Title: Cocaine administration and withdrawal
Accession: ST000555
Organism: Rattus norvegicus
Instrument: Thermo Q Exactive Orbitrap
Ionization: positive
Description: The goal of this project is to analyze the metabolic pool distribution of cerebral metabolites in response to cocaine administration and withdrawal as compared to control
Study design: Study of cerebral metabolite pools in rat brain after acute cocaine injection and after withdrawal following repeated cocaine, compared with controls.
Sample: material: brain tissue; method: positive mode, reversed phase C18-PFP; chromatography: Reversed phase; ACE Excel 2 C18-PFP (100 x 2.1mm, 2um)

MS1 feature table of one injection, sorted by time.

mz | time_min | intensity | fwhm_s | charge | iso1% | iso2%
802.6 | 5.96 | 3.2e5 | 4 | - | - | -
185.1 | 5.96 | 2.8e5 | 2 | - | - | -
265.0 | 5.96 | 2.8e5 | 2 | 1 | 20 | -
624.3 | 5.97 | 2.1e6 | 2 | - | - | -
623.4 | 5.97 | 1.6e6 | 2 | - | - | -
411.8 | 5.97 | 9.8e5 | 3 | 1 | 19 | -
626.0 | 5.97 | 5.1e5 | 1 | 1 | 11 | -
619.6 | 5.97 | 2.8e5 | 3 | - | - | -
820.0 | 5.97 | 2.5e5 | 3 | 1 | 38 | 13
896.7 | 5.97 | 2.1e5 | 2 | 1 | 78 | -
620.7 | 5.97 | 2.0e5 | 3 | - | - | -
410.4 | 5.97 | 1.8e5 | 5 | - | - | -
814.7 | 5.97 | 1.6e5 | 3 | - | - | -
826.5 | 5.97 | 1.6e5 | 3 | 1 | 75 | -
817.9 | 5.97 | 1.5e5 | 2 | - | - | -
899.7 | 5.97 | 1.5e5 | 3 | 1 | 80 | -
411.0 | 5.97 | 5.9e5 | 3 | - | - | -
503.2 | 5.97 | 2.7e5 | 2 | 1 | 38 | -
831.4 | 5.97 | 2.1e5 | 2 | 1 | 76 | -
635.2 | 5.97 | 2.0e5 | 2 | - | - | -
830.5 | 5.97 | 1.9e5 | 3 | - | - | -
505.3 | 5.97 | 1.7e5 | 2 | 1 | 52 | -
636.3 | 5.97 | 1.7e5 | 2 | 1 | 55 | -
426.2 | 5.97 | 1.6e5 | 2 | - | - | -
204.2 | 5.99 | 2.1e5 | 4 | - | - | -
438.6 | 5.99 | 1.5e5 | 3 | - | - | -
172.9 | 6.00 | 7.7e5 | 3 | - | - | -
204.8 | 6.00 | 6.5e5 | 3 | - | - | -
174.9 | 6.00 | 4.6e5 | 3 | - | - | -
206.6 | 6.00 | 4.4e5 | 2 | - | - | -
177.0 | 6.00 | 3.0e5 | 3 | - | - | -
330.8 | 6.00 | 2.6e5 | 3 | 1 | 26 | -
326.7 | 6.00 | 2.6e5 | 2 | - | - | -
208.7 | 6.00 | 2.2e5 | 3 | - | - | -
329.9 | 6.00 | 1.5e5 | 2 | - | - | -
328.7 | 6.00 | 3.3e5 | 2 | - | - | -
437.5 | 6.00 | 1.8e5 | 3 | - | - | -
207.9 | 6.00 | 1.5e5 | 2 | - | - | -
161.0 | 6.01 | 1.5e5 | 3 | - | - | -
612.2 | 6.02 | 4.7e5 | 4 | 1 | 33 | -
87.2 | 6.07 | 2.9e5 | 19 | 1 | 10 | -
814.6 | 6.11 | 2.5e5 | 7 | - | - | -
338.4 | 6.14 | 1.5e5 | 2 | 1 | 28 | 11
613.3 | 6.17 | 1.7e5 | 5 | 1 | 35 | -
608.4 | 6.17 | 1.6e5 | 16 | 1 | 54 | -
612.3 | 6.19 | 3.8e5 | 5 | - | - | -
638.2 | 6.20 | 4.5e5 | 5 | 1 | 41 | -
282.6 | 6.21 | 1.5e5 | 8 | - | - | -
204.8 | 6.26 | 2.0e5 | 4 | - | - | -
173.0 | 6.26 | 1.8e5 | 2 | - | - | -
153.1 | 6.26 | 1.5e5 | 7 | - | - | -
181.0 | 6.26 | 3.7e5 | 18 | - | - | -
139.1 | 6.26 | 3.0e5 | 6 | 1 | 7 | -
180.2 | 6.26 | 2.3e5 | 16 | - | - | -
145.2 | 6.27 | 3.7e5 | 11 | - | - | -
96.8 | 6.28 | 6.7e5 | 10 | - | - | -
181.9 | 6.28 | 2.5e5 | 5 | - | - | -
125.1 | 6.28 | 2.5e5 | 12 | - | - | -
195.8 | 6.30 | 8.4e5 | 11 | 1 | 16 | -
195.2 | 6.31 | 1.9e5 | 15 | - | - | -
